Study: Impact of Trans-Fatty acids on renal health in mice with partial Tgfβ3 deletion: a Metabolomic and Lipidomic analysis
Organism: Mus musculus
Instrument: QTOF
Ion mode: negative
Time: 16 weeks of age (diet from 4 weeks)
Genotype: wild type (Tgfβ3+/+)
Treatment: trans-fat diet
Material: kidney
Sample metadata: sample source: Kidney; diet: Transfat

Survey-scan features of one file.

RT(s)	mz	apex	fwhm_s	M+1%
1760	200.986	1.1e3	6	-
1760	582.011	1.0e3	47	-
1761	466.823	1.6e3	8	-
1761	1045.935	1.1e3	17	-
1761	229.917	1.1e3	12	-
1762	421.840	1.6e3	406	-
1762	344.856	1.4e3	130	-
1763	589.761	1.5e3	496	-
1763	276.895	1.3e3	6	-
1763	120.991	1.1e3	25	-
1763	956.967	1.1e3	27	-
1764	375.843	2.9e3	728	-
1764	672.776	1.1e3	7	-
1765	181.992	1.5e3	349	-
1765	308.906	1.4e3	223	-
1765	522.778	1.3e3	14	-
1765	328.874	1.1e3	8	-
1766	233.945	1.2e3	8	-
1766	828.095	1.0e3	14	-
1767	221.025	1.1e3	19	-
1767	805.069	1.1e3	36	-
1767	150.914	1.1e3	5	-
1768	480.880	1.7e3	561	-
1768	219.870	1.4e3	61	-
1768	214.926	1.1e3	11	-
1769	184.920	1.3e3	55	-
1769	122.976	1.2e3	10	-
1769	206.941	1.1e3	41	-
1769	604.793	1.1e3	56	-
1769	452.847	1.1e3	47	-
1770	132.937	1.1e3	91	-
1770	70.999	1.1e3	15	-
1770	642.962	1.1e3	24	-
1771	323.890	1.1e3	19	-
1772	226.997	1.1e3	33	-
1772	486.806	1.0e3	11	-
1774	326.877	2.0e3	130	-
1774	187.941	1.6e3	603	-
1774	276.894	1.5e3	14	-
1774	544.817	1.1e3	28	-
1776	136.863	1.2e3	37	-
1776	454.792	1.2e3	77	-
1778	151.895	1.2e3	21	-
1778	174.907	1.1e3	19	-
1778	486.794	1.1e3	23	-
1778	175.873	1.1e3	17	-
1779	260.865	1.1e3	44	-
1780	301.932	1.5e3	298	-
1782	225.897	1.2e3	39	-
1783	95.953	1.5e3	176	-
1783	311.962	1.2e3	47	-
1784	267.934	1.3e3	170	-
1784	523.989	1.1e3	27	-
1785	233.945	1.2e3	9	-
1786	144.958	2.1e3	25	-
1786	213.917	2.0e3	116	-
1786	202.859	1.3e3	50	-
1786	122.976	1.2e3	14	-
1786	148.939	1.2e3	11	-
1786	352.924	1.1e3	19	-
1786	538.811	1.1e3	14	-
1786	408.844	1.1e3	12	-
1787	370.002	2.8e3	303	-
1787	740.080	2.0e3	371	-
1787	377.948	1.1e3	62	-
1787	458.862	1.0e3	32	-
1788	534.019	1.6e3	296	-
1788	302.928	1.4e3	206	-
1788	89.917	1.2e3	26	-
1788	272.978	1.2e3	32	-
1788	321.941	1.1e3	31	-
1788	478.823	1.0e3	10	-
1789	216.869	1.6e3	190	-
1789	246.933	1.2e3	60	-
1789	323.890	1.1e3	19	-
1789	544.818	1.1e3	8	-
1790	202.936	1.7e3	22	-
1790	119.932	1.2e3	26	-
1790	255.940	1.2e3	31	-
1790	367.903	1.1e3	20	-
1790	147.876	1.1e3	36	-
1791	480.814	1.4e3	68	-
1791	351.906	1.3e3	29	-
1792	105.932	1.3e3	46	-
1792	378.080	1.2e3	84	-
1792	195.947	1.1e3	41	-
1793	484.803	1.3e3	17	-
1793	520.778	1.2e3	60	-
1793	236.927	1.2e3	13	-
1794	169.928	1.2e3	11	-
1794	140.995	1.1e3	7	-
1795	188.947	1.6e3	7	-
1795	466.827	1.4e3	31	-
1795	652.080	1.3e3	310	-
1795	178.952	1.3e3	106	-
1795	554.785	1.1e3	22	-
1795	353.899	1.1e3	14	-
1795	522.779	1.1e3	14	-
1796	56.944	1.4e3	66	-
1796	344.854	1.3e3	25	-
1796	276.891	1.3e3	11	-
1797	180.915	2.2e3	16	-
1797	262.912	1.4e3	62	-
1797	291.883	1.2e3	39	-
1797	467.916	1.2e3	60	-
1797	328.876	1.1e3	22	-
1797	672.776	1.1e3	17	-
1798	449.970	1.7e3	282	-
1798	166.867	1.2e3	109	-
1798	473.838	1.1e3	47	-
1798	874.134	1.1e3	11	-
1799	219.951	1.9e3	11	-
1799	470.830	1.4e3	197	-
1799	484.810	1.3e3	9	-
1799	148.956	1.1e3	25	-
1800	232.892	1.7e3	136	-
1800	276.896	1.4e3	11	-
1801	489.825	1.1e3	17	-
1801	233.945	1.1e3	12	-
1801	321.941	1.0e3	13	-
1802	582.011	1.2e3	27	-
1803	426.890	1.1e3	16	-
1803	239.947	1.1e3	44	-
1805	130.928	1.8e3	11	-
1805	1077.997	1.1e3	46	-
1805	507.801	1.1e3	23	-
1805	741.080	1.0e3	25	-
1806	202.859	1.3e3	80	-
1806	98.939	1.2e3	55	-
1807	182.898	2.2e3	560	-
1807	122.976	1.3e3	15	-
1807	488.829	1.3e3	38	-
1807	280.892	1.2e3	7	-
1807	441.815	1.1e3	30	-
1808	132.938	1.2e3	6	-
1809	255.940	1.2e3	34	-
1809	573.787	1.1e3	24	-
1810	466.829	1.3e3	15	-
1810	225.897	1.1e3	54	-
1811	596.009	1.5e3	285	-
1812	483.976	1.3e3	145	-
1812	392.882	1.2e3	24	-
1813	806.066	1.5e3	309	-
1813	448.974	1.2e3	135	-
1813	330.895	1.1e3	40	-
1813	169.928	1.1e3	14	-
1813	608.037	1.0e3	47	-
1814	166.922	1.3e3	105	-
1814	201.893	1.2e3	43	-
1814	257.924	1.2e3	10	-
1814	494.869	1.0e3	27	-
1815	878.087	1.6e3	309	-
1815	732.048	1.3e3	285	-
1815	542.817	1.2e3	7	-
1816	219.951	1.7e3	7	-
1816	84.939	1.1e3	12	-
1816	164.837	1.1e3	15	-
1816	371.003	1.0e3	58	-
1817	521.991	1.7e3	292	-
1817	305.912	1.2e3	96	-
1818	188.947	1.7e3	31	-
1819	180.915	2.1e3	10	-
1819	290.927	1.7e3	247	-
1819	413.001	1.5e3	302	-
1819	544.817	1.0e3	11	-
1820	378.081	1.5e3	20	-
1820	178.953	1.4e3	36	-
1820	618.770	1.4e3	39	-
1820	95.952	1.3e3	53	-
1820	276.894	1.3e3	8	-
1820	258.983	1.2e3	119	-
1820	294.881	1.2e3	75	-
1820	136.863	1.2e3	28	-
1822	130.928	1.6e3	6	-
1822	272.978	1.2e3	19	-
1822	874.135	1.2e3	19	-
1822	591.766	1.2e3	137	-
1823	355.029	2.5e3	286	-
1823	804.069	1.6e3	306	-
1823	202.939	1.6e3	7	-
1823	236.950	1.5e3	64	-
1823	88.945	1.3e3	85	-
1823	328.875	1.2e3	36	-
1824	484.808	1.2e3	10	-
1824	888.937	1.2e3	134	-
1824	291.886	1.1e3	8	-
1826	204.891	1.6e3	438	-
1826	303.861	1.1e3	21	-
1827	470.826	1.4e3	10	-
1828	180.916	2.1e3	5	-
1828	351.906	1.1e3	33	-
1828	604.792	1.0e3	10	-
1828	486.797	1.0e3	21	-
1829	148.941	1.5e3	19	-
1829	236.946	1.4e3	12	-
1829	538.808	1.2e3	25	-
1829	233.930	1.1e3	8	-
1830	219.870	1.3e3	50	-
1830	624.757	1.2e3	42	-
1830	291.882	1.1e3	13	-
